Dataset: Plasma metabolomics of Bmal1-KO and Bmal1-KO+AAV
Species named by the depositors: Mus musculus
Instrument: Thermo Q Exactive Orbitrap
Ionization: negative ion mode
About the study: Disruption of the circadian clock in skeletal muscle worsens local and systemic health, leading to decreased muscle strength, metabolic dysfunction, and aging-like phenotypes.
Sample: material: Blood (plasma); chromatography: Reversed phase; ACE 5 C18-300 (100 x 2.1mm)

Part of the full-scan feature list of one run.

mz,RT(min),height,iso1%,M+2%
227.103,7.28,1.2e5,14,-
184.061,7.29,1.3e5,8,-
285.054,7.29,1.1e5,14,-
261.007,7.29,8.2e5,10,4
274.093,7.29,2.9e5,14,-
354.119,7.29,1.8e5,20,-
282.989,7.29,1.1e5,12,-
233.012,7.31,4.7e5,8,4
158.978,7.31,3.5e5,-,-
313.092,7.31,1.7e5,16,-
226.035,7.31,1.0e5,12,-
232.976,7.32,1.7e5,-,-
229.155,7.32,1.3e5,-,-
308.117,7.32,1.1e5,14,-
93.033,7.33,7.3e5,-,-
79.956,7.33,2.7e5,-,-
259.129,7.33,8.7e5,11,-
281.111,7.33,1.2e5,-,-
253.119,7.34,6.3e5,15,-
379.064,7.34,1.8e5,22,-
79.956,7.34,4.1e5,-,-
531.080,7.34,1.3e5,27,-
279.101,7.34,1.0e5,-,-
175.097,7.35,4.0e5,9,-
220.064,7.35,2.1e5,18,-
252.036,7.35,1.5e5,-,-
393.051,7.35,1.1e5,-,-
346.989,7.35,2.5e5,-,-
173.225,7.35,2.0e5,-,-
172.752,7.35,1.7e5,-,-
160.842,7.36,8.5e5,-,-
162.839,7.36,8.2e5,-,-
190.928,7.36,6.0e5,-,-
230.949,7.36,5.7e5,6,36
384.945,7.36,2.8e5,-,-
164.836,7.36,2.3e5,-,-
190.050,7.36,1.4e5,-,-
231.931,7.36,1.4e5,-,-
318.921,7.36,1.4e5,-,-
104.953,7.36,1.1e5,-,-
